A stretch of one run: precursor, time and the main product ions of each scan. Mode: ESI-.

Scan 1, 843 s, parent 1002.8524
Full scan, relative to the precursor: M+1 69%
strong (>30%): 252.7193 314.7872 370.6673 471.2633 919.4296

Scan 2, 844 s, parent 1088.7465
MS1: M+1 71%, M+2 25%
strong (>30%): 143.1178 155.0821 186.1242 197.1290 256.2024 471.4006 710.1390 1088.7405
medium (5-30%): 396.0340

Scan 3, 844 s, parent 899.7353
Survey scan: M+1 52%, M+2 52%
strong (>30%): 72.8382 82.3195 111.6328 206.8904 496.3063

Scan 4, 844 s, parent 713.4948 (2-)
strong (>30%): 255.2335 279.2327 281.2485
medium (5-30%): 152.9951 253.2171 256.2375 280.2364 282.2526

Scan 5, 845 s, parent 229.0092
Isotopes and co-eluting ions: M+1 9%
strong (>30%): 229.0091

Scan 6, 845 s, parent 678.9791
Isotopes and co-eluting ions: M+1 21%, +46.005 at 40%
strong (>30%): 166.9918
medium (5-30%): 61.0108 77.9490 223.1533 286.9016 314.9870 502.2949 678.9838
weak (<5%): 50.0325

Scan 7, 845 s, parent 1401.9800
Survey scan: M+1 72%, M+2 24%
strong (>30%): 152.9953 253.2171 255.2331 281.2497
medium (5-30%): 143.1839 279.2347 290.8689 302.1905 391.2291 671.4509 673.4816 754.0128 1294.2449

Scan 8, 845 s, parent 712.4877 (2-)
strong (>30%): 255.2327 279.2327 281.2493
medium (5-30%): 130.6257 152.5787 152.9946 183.7497 195.8774 209.4704 248.6455 253.2160 280.2343 822.1911 1037.5886 1381.0883

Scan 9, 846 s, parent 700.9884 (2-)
strong (>30%): 255.2326 279.2332 281.2487
medium (5-30%): 152.9956 253.2180 256.2370 280.2347 282.2516 391.2201 417.2471 1278.9886
weak (<5%): 141.3254 169.0299 305.5782 358.4616

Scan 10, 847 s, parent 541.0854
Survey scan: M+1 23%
strong (>30%): 213.0137 497.0956
medium (5-30%): 195.0237 497.0172
weak (<5%): 257.0048

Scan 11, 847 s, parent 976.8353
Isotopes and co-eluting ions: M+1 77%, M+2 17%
strong (>30%): 90.7651 123.5294 132.8511 135.5708 221.5762 229.6471 464.5580 759.5107

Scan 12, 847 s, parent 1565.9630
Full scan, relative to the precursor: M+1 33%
strong (>30%): 151.6584 184.2726 230.6143 497.0359 711.6793

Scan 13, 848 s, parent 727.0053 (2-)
strong (>30%): 279.2332 281.2489
medium (5-30%): 152.9949 255.2333 280.2377 282.2520 307.2646 417.2430
weak (<5%): 415.2276

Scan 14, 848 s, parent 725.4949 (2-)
strong (>30%): 279.2332 281.2493
medium (5-30%): 152.9956 216.6278 255.2347 280.2365 282.2502 415.2272
weak (<5%): 161.1803 256.2332 265.4362 661.9906 1136.6748 1186.0206 1291.8015

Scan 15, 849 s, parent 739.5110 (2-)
strong (>30%): 279.2332 281.2487 309.2801
medium (5-30%): 146.0453 152.9950 198.5133 202.6492 280.2369 282.2507 307.2646 415.2280 706.5569 711.6074 758.6013

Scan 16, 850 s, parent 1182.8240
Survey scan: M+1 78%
strong (>30%): 120.1007 150.8322 408.2990 426.7101 529.5234 1014.3738

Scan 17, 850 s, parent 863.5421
strong (>30%): 128.1201 213.0143 302.1949

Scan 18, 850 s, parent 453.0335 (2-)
strong (>30%): 213.0145 453.0357
medium (5-30%): 51.8352 52.7349 61.0113 143.0106 148.1051 194.2729 260.4514 302.2402 308.3224 457.5116

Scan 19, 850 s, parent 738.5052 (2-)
strong (>30%): 279.2340 281.2496 307.2643
medium (5-30%): 113.5120 152.9958 255.2327 256.5428 262.6493 312.1116 589.5472 1430.5874

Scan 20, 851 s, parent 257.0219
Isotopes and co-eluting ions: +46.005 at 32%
strong (>30%): 213.0142 216.9894 221.8430 257.0219
medium (5-30%): 51.0351 59.0125 60.0665 61.0078 61.0109 82.9763 161.9994 188.9960 195.1743 200.8704 209.0031 219.8455 220.8459 228.9888 236.9966

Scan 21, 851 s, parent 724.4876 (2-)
strong (>30%): 279.2332
medium (5-30%): 127.3837 152.9953 280.2370 281.2477 302.1824 415.2259 478.7971 952.4222 1205.9534
weak (<5%): 135.1097 274.4566 333.6119 482.2664 551.9321 701.0228 1327.0538

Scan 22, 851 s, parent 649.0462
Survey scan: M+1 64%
strong (>30%): 435.0249 649.0429
medium (5-30%): 61.0021 289.1497

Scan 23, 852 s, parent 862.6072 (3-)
strong (>30%): 216.6676 601.5989
medium (5-30%): 189.1761 232.4251 387.0252

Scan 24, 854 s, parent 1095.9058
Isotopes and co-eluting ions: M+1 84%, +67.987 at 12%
strong (>30%): 78.9579 168.0418 255.2337
medium (5-30%): 283.2637 332.7888

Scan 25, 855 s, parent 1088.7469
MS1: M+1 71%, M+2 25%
strong (>30%): 143.1178 155.0821 186.1238 197.1283 256.2030 302.1931 508.3584 893.6200 900.3288 1088.7493
medium (5-30%): 338.9434 533.4953

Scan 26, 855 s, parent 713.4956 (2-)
strong (>30%): 255.2325 279.2323 281.2486
medium (5-30%): 101.2733 152.9947 157.7009 179.6318 182.8019 249.9510 256.2365 280.2345 282.2507 297.6643 394.9829 483.8261

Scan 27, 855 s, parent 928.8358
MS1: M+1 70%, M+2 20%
strong (>30%): 87.0667 188.1024 231.8733 255.2342 530.1246 877.7432

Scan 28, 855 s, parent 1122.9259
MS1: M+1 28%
strong (>30%): 78.9580 118.0348 133.8991 145.0038 151.9303 168.0417 281.2472 403.3718 468.0732 603.6937 646.4640 709.4896

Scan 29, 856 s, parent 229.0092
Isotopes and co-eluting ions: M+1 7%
strong (>30%): 229.0090

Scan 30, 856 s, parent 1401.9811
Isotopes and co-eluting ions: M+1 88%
strong (>30%): 152.9947 255.2329 281.2492
medium (5-30%): 138.0314 164.0344 279.2331 317.9221 391.2262 409.2337 671.4711 884.2886

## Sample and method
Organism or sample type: Mus musculus
MS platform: Thermo Q Exactive HF-X Orbitrap
Study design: Mice carrying the p53 K316P mutation, which shifts p53 toward the cytoplasm, show higher liver lipid levels. Liver lipidomics compared four wild type and four K316P mutant mice to probe the mechanism.
Method: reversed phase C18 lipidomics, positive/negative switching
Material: liver
Extract: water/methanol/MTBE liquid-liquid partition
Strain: C57BL/6J
Genotype: p53 K316P mutant
Title: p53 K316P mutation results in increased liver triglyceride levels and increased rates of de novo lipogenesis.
